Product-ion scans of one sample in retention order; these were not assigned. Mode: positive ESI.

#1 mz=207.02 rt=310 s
55.0187 / 29;
115.0217 / 7;
115.9644 / 100;
116.9724 / 24;
133.9748 / 48;
143.0163 / 35;
156.9910 / 6;
165.9912 / 10;
184.0018 / 27

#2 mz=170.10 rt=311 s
55.9352 / 2;
65.0393 / 1;
88.9688 / 1;
92.0501 / 14;
93.0579 / 19;
128.9510 / 9;
146.9614 / 8;
170.0965 / 100

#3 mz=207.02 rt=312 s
55.0188 / 31;
115.0215 / 7;
115.9644 / 100;
116.9722 / 37;
133.9748 / 48;
143.0165 / 36;
156.9910 / 8;
165.9910 / 12;
184.0018 / 26

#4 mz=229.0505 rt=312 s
67.0980 / 11;
83.0859 / 3;
87.0401 / 3;
229.0505 / 100

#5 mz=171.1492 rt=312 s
55.0551 / 10;
65.9662 / 5;
69.0708 / 5;
72.0452 / 57;
83.0862 / 15;
89.0716 / 61;
94.0612 / 2;
171.1493 / 100

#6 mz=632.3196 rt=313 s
135.0805 / 21;
163.0757 / 12;
219.1380 / 29;
261.1486 / 96;
372.1789 / 8;
632.3201 / 100

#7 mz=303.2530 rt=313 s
57.0708 / 63;
67.0549 / 17;
69.0706 / 8;
71.0863 / 47;
81.0704 / 21;
83.0862 / 7;
85.1018 / 26;
95.0860 / 43;
97.1018 / 8;
109.1016 / 24;
111.1174 / 13;
123.1171 / 7;
211.2057 / 53;
285.2423 / 100

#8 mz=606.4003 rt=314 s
69.0706 / 10;
81.0707 / 3;
95.0862 / 6;
105.0704 / 38;
120.0812 / 8;
121.0652 / 8;
132.0809 / 10;
146.0968 / 4;
188.1437 / 27;
234.1491 / 24;
248.1646 / 81;
294.1705 / 16;
588.3884 / 8;
606.4003 / 100

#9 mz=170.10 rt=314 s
55.9352 / 2;
65.0392 / 1;
88.9689 / 1;
92.0501 / 13;
93.0579 / 20;
128.9509 / 9;
146.9615 / 7;
153.0698 / 1;
170.0966 / 100

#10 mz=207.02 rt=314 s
55.0188 / 26;
115.0223 / 5;
115.9645 / 100;
116.9723 / 24;
133.9749 / 39;
143.0163 / 31;
156.9907 / 7;
165.9915 / 8;
184.0017 / 23

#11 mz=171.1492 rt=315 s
55.0551 / 10;
65.9663 / 4;
69.0707 / 2;
72.0452 / 56;
83.0863 / 14;
89.0716 / 61;
93.0579 / 2;
94.0610 / 3;
171.1493 / 100

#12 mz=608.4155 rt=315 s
69.0708 / 10;
105.0704 / 45;
120.0812 / 7;
121.0654 / 10;
132.0813 / 16;
141.1275 / 11;
188.1435 / 26;
234.1493 / 12;
248.1648 / 100;
279.2309 / 10;
294.1714 / 7;
343.2494 / 7;
590.4062 / 24;
608.4156 / 82

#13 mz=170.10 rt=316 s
55.9352 / 2;
65.0394 / 1;
88.9690 / 1;
92.0501 / 15;
93.0579 / 19;
128.9509 / 8;
146.9615 / 7;
153.0699 / 1;
170.0965 / 100

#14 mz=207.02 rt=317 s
55.0188 / 29;
115.0217 / 6;
115.9644 / 100;
116.9723 / 26;
133.9748 / 43;
143.0162 / 31;
156.9909 / 6;
165.9915 / 11;
175.0421 / 6;
184.0015 / 28

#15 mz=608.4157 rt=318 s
69.0707 / 9;
81.0705 / 7;
105.0704 / 44;
120.0811 / 7;
121.0650 / 11;
132.0811 / 16;
141.1276 / 8;
188.1437 / 32;
234.1488 / 21;
248.1647 / 94;
294.1703 / 14;
343.2476 / 7;
590.4048 / 20;
608.4149 / 100

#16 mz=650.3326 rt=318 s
57.0708 / 15;
199.0762 / 10;
217.0857 / 5;
301.1436 / 100;
650.3337 / 55

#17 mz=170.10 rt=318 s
55.9352 / 1;
65.0393 / 1;
92.0501 / 14;
93.0579 / 21;
128.9511 / 7;
146.9614 / 7;
153.0699 / 1;
170.0966 / 100

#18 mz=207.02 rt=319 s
55.0187 / 27;
115.0217 / 3;
115.9644 / 100;
116.9724 / 24;
133.9748 / 44;
143.0164 / 29;
156.9908 / 6;
165.9912 / 12;
184.0016 / 30

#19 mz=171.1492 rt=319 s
55.0551 / 11;
69.0705 / 3;
72.0452 / 59;
83.0863 / 15;
89.0716 / 69;
94.0612 / 3;
171.1493 / 100

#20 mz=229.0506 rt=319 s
65.9632 / 19;
65.9670 / 7;
66.0583 / 3;
86.0969 / 3;
105.1396 / 3;
191.7715 / 4;
229.0509 / 100

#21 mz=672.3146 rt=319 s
57.0708 / 6;
119.9927 / 4;
128.8303 / 4;
189.9742 / 4;
199.0746 / 5;
285.1458 / 4;
301.1440 / 60;
322.2330 / 4;
357.8845 / 4;
372.1790 / 33;
478.1820 / 6;
502.5573 / 4;
578.6732 / 4;
672.3148 / 100

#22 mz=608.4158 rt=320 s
69.0707 / 7;
81.0705 / 5;
86.0972 / 5;
105.0704 / 48;
120.0811 / 6;
121.0650 / 10;
132.0811 / 18;
141.1279 / 5;
188.1435 / 31;
234.1488 / 28;
248.1646 / 100;
294.1703 / 22;
590.4073 / 9;
608.4160 / 96

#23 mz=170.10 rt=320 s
55.9351 / 2;
65.0394 / 1;
92.0501 / 14;
93.0579 / 21;
128.9510 / 9;
146.9616 / 8;
153.0694 / 2;
170.0965 / 100

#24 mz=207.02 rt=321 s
55.0188 / 21;
115.0215 / 5;
115.9645 / 100;
116.9724 / 26;
133.9750 / 41;
143.0164 / 23;
156.9910 / 6;
165.9909 / 9;
184.0017 / 30

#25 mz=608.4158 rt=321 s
65.9657 / 8;
69.0705 / 7;
86.0971 / 6;
105.0705 / 45;
120.0810 / 7;
121.0651 / 12;
132.0810 / 21;
141.1276 / 6;
188.1436 / 33;
234.1492 / 26;
248.1648 / 97;
294.1704 / 21;
590.4039 / 8;
608.4160 / 100

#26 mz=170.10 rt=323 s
55.9352 / 2;
88.9691 / 1;
92.0501 / 14;
93.0579 / 20;
128.9509 / 7;
146.9613 / 7;
153.0701 / 1;
170.0965 / 100

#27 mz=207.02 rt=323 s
55.0187 / 22;
115.9645 / 100;
116.9723 / 29;
133.9749 / 48;
143.0164 / 28;
156.9909 / 5;
165.9912 / 11;
184.0018 / 25

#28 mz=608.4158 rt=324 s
69.0707 / 7;
86.0971 / 4;
95.0860 / 5;
105.0704 / 44;
119.0737 / 4;
120.0810 / 6;
121.0652 / 10;
132.0810 / 18;
188.1435 / 33;
234.1492 / 28;
248.1647 / 100;
294.1700 / 23;
590.4019 / 6;
608.4162 / 94

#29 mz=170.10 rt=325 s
55.9352 / 2;
65.0393 / 1;
92.0501 / 13;
93.0579 / 22;
128.9510 / 8;
146.9615 / 6;
153.0698 / 1;
170.0965 / 100

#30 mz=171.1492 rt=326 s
55.0552 / 10;
69.0707 / 4;
72.0452 / 60;
83.0863 / 14;
89.0716 / 63;
93.0581 / 3;
94.0614 / 3;
171.1494 / 100

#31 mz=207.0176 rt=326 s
55.0187 / 21;
115.9645 / 100;
116.9723 / 28;
133.9748 / 49;
143.0164 / 23;
156.9911 / 7;
165.9912 / 10;
184.0017 / 29

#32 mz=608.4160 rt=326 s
69.0706 / 8;
81.0708 / 5;
86.0972 / 5;
105.0704 / 37;
119.0734 / 4;
120.0811 / 10;
121.0649 / 10;
132.0811 / 15;
188.1436 / 29;
234.1493 / 24;
248.1647 / 100;
294.1700 / 20;
590.4037 / 8;
608.4160 / 96

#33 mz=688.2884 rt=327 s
57.0065 / 2;
57.0707 / 15;
64.9902 / 2;
83.0930 / 3;
189.9843 / 3;
199.0755 / 3;
231.8513 / 3;
265.0963 / 2;
301.1438 / 47;
388.1525 / 20;
431.0702 / 3;
688.2897 / 100

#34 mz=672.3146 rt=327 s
57.0708 / 22;
65.9008 / 4;
172.0881 / 3;
196.0579 / 4;
199.0756 / 8;
215.0705 / 3;
217.0864 / 8;
257.1542 / 4;
301.1438 / 94;
328.1515 / 3;
372.1787 / 58;
672.3148 / 100

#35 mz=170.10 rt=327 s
55.9352 / 1;
65.0393 / 1;
92.0501 / 14;
93.0580 / 21;
128.9511 / 7;
146.9615 / 5;
153.0701 / 1;
170.0966 / 100

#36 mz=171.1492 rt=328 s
55.0552 / 9;
66.9494 / 3;
69.0706 / 3;
72.0452 / 61;
83.0863 / 15;
89.0716 / 61;
94.0614 / 3;
171.1493 / 100

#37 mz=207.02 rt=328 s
55.0187 / 23;
115.9645 / 100;
116.9723 / 28;
133.9749 / 47;
143.0165 / 24;
156.9912 / 8;
165.9915 / 9;
184.0017 / 26

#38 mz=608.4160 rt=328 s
69.0707 / 9;
86.0969 / 5;
91.0549 / 3;
105.0704 / 21;
120.0811 / 26;
121.0652 / 9;
132.0811 / 9;
188.1436 / 33;
234.1489 / 24;
248.1647 / 100;
279.2338 / 3;
294.1703 / 19;
590.4044 / 5;
608.4161 / 87

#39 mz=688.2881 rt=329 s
57.0708 / 17;
108.9113 / 5;
109.0039 / 4;
217.0874 / 5;
301.1440 / 54;
388.1514 / 16;
409.7166 / 5;
431.2570 / 5;
688.2885 / 100

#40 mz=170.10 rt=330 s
55.9352 / 1;
65.0393 / 2;
67.0971 / 1;
88.9693 / 1;
92.0501 / 14;
93.0579 / 20;
128.9510 / 7;
146.9616 / 6;
153.0702 / 1;
170.0966 / 100

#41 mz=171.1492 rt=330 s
55.0551 / 10;
69.0707 / 2;
72.0452 / 58;
83.0863 / 15;
89.0716 / 58;
94.0613 / 3;
171.1493 / 100

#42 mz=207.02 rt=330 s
55.0187 / 19;
115.0214 / 4;
115.9645 / 100;
116.9723 / 27;
129.9799 / 5;
133.9750 / 46;
143.0164 / 25;
156.9909 / 7;
165.9913 / 9;
184.0019 / 29

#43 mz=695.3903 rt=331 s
57.0708 / 14;
65.9655 / 10;
199.0759 / 7;
217.0862 / 5;
301.1437 / 100;
650.3310 / 21;
695.3920 / 10

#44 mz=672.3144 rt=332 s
57.0708 / 21;
199.0760 / 7;
215.0692 / 4;
217.0865 / 8;
257.1534 / 4;
301.1437 / 97;
372.1779 / 55;
672.3155 / 100

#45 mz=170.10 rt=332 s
55.9352 / 1;
65.0394 / 1;
92.0501 / 13;
93.0579 / 22;
128.9511 / 7;
146.9614 / 6;
170.0966 / 100

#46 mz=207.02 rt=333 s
55.0188 / 20;
115.9645 / 100;
116.9723 / 31;
133.9749 / 47;
143.0165 / 22;
156.9911 / 6;
165.9909 / 10;
184.0015 / 28

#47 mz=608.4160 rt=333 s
65.9620 / 9;
65.9658 / 17;
69.0706 / 16;
86.0970 / 5;
105.0704 / 16;
120.0809 / 29;
121.0647 / 6;
132.0814 / 6;
188.1435 / 40;
234.1494 / 25;
248.1647 / 100;
294.1702 / 18;
590.4017 / 4;
608.4161 / 87

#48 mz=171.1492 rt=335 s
55.0551 / 9;
66.9480 / 2;
69.0707 / 3;
72.0452 / 52;
83.0862 / 13;
89.0716 / 62;
93.0579 / 2;
94.0612 / 3;
171.1493 / 100

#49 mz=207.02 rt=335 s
55.0188 / 22;
67.0941 / 3;
115.0217 / 5;
115.9645 / 100;
116.9722 / 26;
133.9748 / 44;
143.0163 / 22;
156.9910 / 8;
165.9914 / 10;
184.0016 / 34

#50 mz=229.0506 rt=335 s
124.9559 / 5;
164.9840 / 7;
188.0012 / 6;
229.0504 / 100

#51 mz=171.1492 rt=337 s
55.0551 / 10;
72.0452 / 59;
83.0862 / 15;
89.0716 / 59;
94.0608 / 2;
171.1494 / 100

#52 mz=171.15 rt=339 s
55.0552 / 9;
69.0706 / 2;
72.0452 / 54;
83.0863 / 14;
89.0716 / 60;
93.0582 / 2;
171.1494 / 100

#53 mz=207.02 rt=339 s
55.0188 / 23;
65.9632 / 13;
115.0215 / 5;
115.9645 / 100;
116.9722 / 24;
133.9750 / 49;
143.0166 / 28;
156.9909 / 9;
165.9911 / 12;
184.0016 / 32

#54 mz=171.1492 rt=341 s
55.0551 / 11;
69.0706 / 4;
72.0452 / 54;
83.0863 / 15;
89.0716 / 58;
94.0612 / 3;
171.1494 / 100

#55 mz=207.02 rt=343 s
55.0187 / 21;
84.9464 / 6;
115.0214 / 5;
115.9644 / 100;
116.9722 / 33;
129.9797 / 4;
133.9749 / 48;
143.0162 / 27;
156.9907 / 8;
165.9908 / 12;
184.0015 / 34

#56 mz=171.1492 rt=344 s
55.0552 / 10;
69.0707 / 2;
72.0452 / 55;
83.0862 / 12;
89.0716 / 57;
93.0580 / 3;
171.1494 / 100

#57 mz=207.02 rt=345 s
55.0188 / 23;
115.9645 / 100;
116.9723 / 28;
133.9749 / 48;
143.0163 / 17;
156.9909 / 5;
165.9910 / 11;
184.0018 / 25

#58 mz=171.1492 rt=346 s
55.0551 / 10;
69.0705 / 3;
72.0452 / 57;
83.0863 / 12;
89.0716 / 59;
94.0611 / 3;
171.1493 / 100

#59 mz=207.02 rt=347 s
55.0188 / 20;
115.9645 / 100;
116.9724 / 26;
133.9748 / 46;
143.0164 / 19;
156.9910 / 7;
165.9912 / 8;
184.0018 / 33

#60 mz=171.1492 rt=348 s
55.0551 / 9;
69.0705 / 3;
72.0452 / 54;
83.0863 / 14;
89.0716 / 56;
94.0611 / 2;
171.1493 / 100

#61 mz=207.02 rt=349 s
55.0187 / 17;
115.9645 / 100;
116.9724 / 24;
133.9749 / 45;
143.0164 / 18;
156.9906 / 5;
165.9913 / 9;
184.0016 / 28

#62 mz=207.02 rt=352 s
55.0188 / 15;
115.0214 / 4;
115.9645 / 100;
116.9723 / 26;
133.9748 / 49;
143.0164 / 17;
156.9907 / 6;
165.9909 / 8;
184.0017 / 29

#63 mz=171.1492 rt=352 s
55.0551 / 9;
69.0706 / 3;
72.0452 / 53;
83.0862 / 13;
89.0716 / 61;
93.0579 / 3;
94.0613 / 3;
171.1493 / 100

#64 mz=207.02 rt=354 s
55.0187 / 14;
115.9645 / 100;
116.9723 / 25;
133.9748 / 42;
143.0163 / 17;
156.9910 / 7;
165.9909 / 13;
184.0016 / 25

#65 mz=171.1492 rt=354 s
55.0551 / 12;
72.0452 / 58;
83.0862 / 15;
89.0716 / 56;
93.0579 / 3;
94.0612 / 3;
171.1493 / 100

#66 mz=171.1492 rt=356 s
55.0551 / 10;
69.0708 / 3;
72.0452 / 57;
83.0863 / 16;
89.0716 / 64;
93.0579 / 3;
94.0613 / 3;
171.1493 / 100

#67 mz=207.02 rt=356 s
55.0187 / 15;
115.9645 / 100;
116.9723 / 25;
133.9747 / 46;
143.0162 / 19;
156.9911 / 7;
165.9909 / 12;
184.0018 / 30

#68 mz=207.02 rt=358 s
55.0187 / 16;
115.9645 / 100;
116.9724 / 26;
133.9749 / 44;
143.0165 / 18;
156.9909 / 8;
165.9915 / 9;
184.0019 / 22

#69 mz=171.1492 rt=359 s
55.0551 / 10;
69.0705 / 3;
72.0452 / 60;
83.0862 / 15;
89.0716 / 58;
93.0579 / 3;
94.0612 / 3;
171.1493 / 100

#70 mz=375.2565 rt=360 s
55.0187 / 57;
57.0708 / 22;
71.0862 / 22;
85.1018 / 13;
89.0061 / 13;
115.0217 / 16;
143.0163 / 100;
175.0426 / 42;
193.0530 / 34;
343.2298 / 16;
375.2538 / 4

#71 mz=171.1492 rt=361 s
55.0551 / 8;
66.9475 / 2;
72.0452 / 55;
83.0862 / 15;
89.0716 / 57;
93.0579 / 3;
171.1493 / 100

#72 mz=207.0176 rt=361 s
55.0187 / 16;
66.0751 / 10;
115.9645 / 100;
116.9723 / 26;
133.9748 / 43;
143.0163 / 19;
156.9909 / 6;
165.9911 / 10;
184.0018 / 26

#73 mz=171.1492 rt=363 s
55.0551 / 9;
72.0452 / 50;
83.0863 / 15;
89.0716 / 55;
92.0500 / 2;
93.0580 / 3;
94.0614 / 3;
171.1494 / 100

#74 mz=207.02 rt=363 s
55.0188 / 16;
115.9645 / 100;
116.9723 / 26;
133.9749 / 50;
143.0163 / 20;
156.9908 / 7;
165.9916 / 9;
184.0019 / 25

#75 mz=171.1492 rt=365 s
55.0551 / 11;
72.0452 / 55;
83.0863 / 14;
89.0716 / 59;
92.0499 / 3;
171.1494 / 100

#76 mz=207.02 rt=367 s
55.0188 / 21;
115.9645 / 100;
116.9723 / 26;
133.9749 / 48;
143.0162 / 24;
156.9903 / 11;
165.9910 / 9;
184.0016 / 37

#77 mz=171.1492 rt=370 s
55.0551 / 10;
66.9504 / 3;
72.0452 / 50;
83.0863 / 15;
89.0716 / 61;
93.0581 / 2;
94.0612 / 3;
171.1493 / 100

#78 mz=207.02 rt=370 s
55.0188 / 16;
74.9384 / 3;
115.9645 / 100;
116.9723 / 28;
133.9748 / 49;
143.0164 / 14;
156.9909 / 10;
165.9911 / 12;
184.0018 / 31

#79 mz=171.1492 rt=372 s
55.0552 / 11;
65.9663 / 6;
72.0452 / 54;
83.0863 / 12;
89.0716 / 57;
92.0501 / 3;
94.0612 / 3;
171.1493 / 100

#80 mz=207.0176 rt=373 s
55.0187 / 18;
66.9708 / 6;
115.9644 / 100;
116.9722 / 28;
133.9749 / 49;
143.0164 / 20;
156.9908 / 9;
165.9911 / 12;
184.0017 / 30

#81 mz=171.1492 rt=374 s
55.0551 / 11;
72.0452 / 56;
83.0863 / 14;
89.0716 / 56;
93.0581 / 3;
171.1494 / 100

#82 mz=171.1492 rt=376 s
55.0551 / 11;
72.0452 / 56;
83.0863 / 14;
89.0716 / 60;
93.0577 / 3;
94.0615 / 3;
171.1493 / 100

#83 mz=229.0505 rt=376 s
60.0873 / 5;
91.0726 / 5;
105.0955 / 6;
109.1032 / 5;
229.0500 / 100

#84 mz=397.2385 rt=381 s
55.3796 / 3;
65.5620 / 15;
65.5660 / 19;
73.7731 / 2;
76.0479 / 2;
76.4660 / 2;
81.7012 / 2;
84.7810 / 2;
85.5901 / 2;
115.6094 / 2;
159.5788 / 2;
397.2389 / 100

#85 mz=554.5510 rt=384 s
57.0707 / 8;
70.0658 / 11;
71.0862 / 3;
73.0657 / 1;
88.0765 / 10;
102.0923 / 2;
240.9887 / 2;
270.2792 / 33;
283.2635 / 7;
298.3114 / 8;
311.2941 / 23;
329.1371 / 2;
415.2809 / 2;
554.5513 / 100

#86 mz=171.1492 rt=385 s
55.0551 / 8;
72.0452 / 54;
83.0863 / 13;
89.0716 / 56;
93.0580 / 3;
171.1493 / 100

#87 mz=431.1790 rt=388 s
98.9845 / 7;
372.1271 / 1;
401.1334 / 5;
415.1479 / 32;
431.1788 / 100

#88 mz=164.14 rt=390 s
55.9352 / 1;
72.9379 / 13;
90.9483 / 8;
99.9488 / 1;
108.9586 / 2;
113.9641 / 25;
131.9743 / 16;
135.1043 / 10;
149.1198 / 5;
154.9901 / 2;
164.1435 / 100

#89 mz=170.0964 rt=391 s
92.0501 / 14;
93.0579 / 21;
128.9510 / 3;
146.9612 / 2;
153.0698 / 1;
170.0965 / 100

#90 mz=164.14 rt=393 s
72.9379 / 14;
90.9483 / 8;
99.9487 / 1;
113.9641 / 26;
131.9745 / 20;
135.1044 / 8;
149.1203 / 5;
154.9905 / 2;
164.1436 / 100

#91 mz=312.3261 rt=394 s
57.0708 / 100;
71.0864 / 98;
85.1020 / 69;
143.0828 / 5;
312.3271 / 65

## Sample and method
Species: Nigrospora oryzae
Mass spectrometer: Q Exactive Plus
Preparation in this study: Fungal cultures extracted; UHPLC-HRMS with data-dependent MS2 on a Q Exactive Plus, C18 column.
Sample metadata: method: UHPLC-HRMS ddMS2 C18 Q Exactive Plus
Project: environmental fungi dataset 01
Tags: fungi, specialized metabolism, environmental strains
